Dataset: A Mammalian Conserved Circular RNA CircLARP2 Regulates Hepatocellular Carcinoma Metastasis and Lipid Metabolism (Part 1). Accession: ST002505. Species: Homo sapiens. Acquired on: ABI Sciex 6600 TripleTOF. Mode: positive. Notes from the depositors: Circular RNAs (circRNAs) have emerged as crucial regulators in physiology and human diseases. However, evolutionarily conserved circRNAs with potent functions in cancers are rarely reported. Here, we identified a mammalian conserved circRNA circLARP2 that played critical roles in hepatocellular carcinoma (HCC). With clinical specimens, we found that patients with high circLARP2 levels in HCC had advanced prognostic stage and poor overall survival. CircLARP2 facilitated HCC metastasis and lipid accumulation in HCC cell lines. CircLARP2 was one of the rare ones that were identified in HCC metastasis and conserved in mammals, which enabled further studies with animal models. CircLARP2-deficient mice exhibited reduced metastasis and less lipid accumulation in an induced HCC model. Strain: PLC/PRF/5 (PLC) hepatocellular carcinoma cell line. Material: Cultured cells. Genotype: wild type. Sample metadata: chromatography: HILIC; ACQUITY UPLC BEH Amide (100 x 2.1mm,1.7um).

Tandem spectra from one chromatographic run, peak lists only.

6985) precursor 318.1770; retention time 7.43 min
70.062[666];81.037[333];83.059[333];84.041[666];86.096[333];95.056[333];110.070[666];112.080[333];115.081[333];124.086[333];128.079[333];130.086[666];146.971[333];146.983[333];172.102[666];172.110[333];186.079[333];188.084[333];189.142[999];206.052[666];242.107[666];255.139[666]

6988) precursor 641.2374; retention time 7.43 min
70.063[12];97.030[12];120.082[12];129.105[12];141.089[12];169.094[12];209.065[12];226.153[12];282.135[12];397.155[35];480.216[23];508.188[46];508.210[35];524.286[12];526.192[23];555.285[12];573.297[12];623.206[23];623.234[23];639.223[23];639.262[23];641.246[999]

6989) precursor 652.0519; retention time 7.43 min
74.057[40];102.048[40];152.059[373];289.014[40];328.009[40];350.980[40];369.002[80];448.975[999];449.023[78];482.995[40];501.013[40];641.232[80];652.059[229]

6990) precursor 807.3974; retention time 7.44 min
359.167[52];448.969[52];557.224[156];557.247[156];557.260[104];557.300[52];807.394[999]

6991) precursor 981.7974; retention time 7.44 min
204.088[19];807.382[19];807.713[19];859.365[19];975.846[19];978.697[19];978.746[38];979.062[19];981.812[999]

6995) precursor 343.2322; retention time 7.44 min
70.062[71];72.080[999];175.115[36];263.144[36]

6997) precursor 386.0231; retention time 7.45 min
70.066[999];72.083[666];84.077[333];86.092[333];116.069[333];129.097[333];129.107[333];136.064[333];157.101[333];169.098[333];230.109[333];244.158[333];253.167[333];254.152[333];258.133[333];369.169[333]

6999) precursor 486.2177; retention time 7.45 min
44.047[96];86.099[48];129.099[48];187.062[48];199.061[48];226.144[48];227.045[48];227.060[96];245.068[48];288.114[296];315.138[48];316.107[999];316.135[333];357.077[48];371.232[48];387.129[96];387.152[239];387.179[48]

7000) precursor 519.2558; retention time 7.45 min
70.065[200];104.063[200];127.084[200];129.102[400];155.077[599];234.130[200];234.151[200];251.083[200];258.128[200];286.109[400];414.210[200];415.206[200];519.262[999]

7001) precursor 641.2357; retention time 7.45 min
86.092[7];397.169[34];480.201[21];508.198[34];508.214[27];526.212[21];526.263[7];573.317[7];579.998[7];593.244[7];597.218[7];605.201[7];611.217[7];623.198[14];623.237[21];639.205[7];639.262[21];639.287[7];641.239[999]

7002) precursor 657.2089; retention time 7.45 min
70.067[21];344.103[21];413.138[62];413.150[21];524.151[21];524.196[21];639.216[21];641.225[41];641.260[21];655.127[21];657.211[999]

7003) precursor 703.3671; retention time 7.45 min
70.065[42];251.088[42];387.146[85];387.168[42];388.164[42];417.172[42];486.212[85];487.210[42];530.064[42];580.990[42];657.193[42];657.226[42];689.347[42];697.350[42];703.360[999]
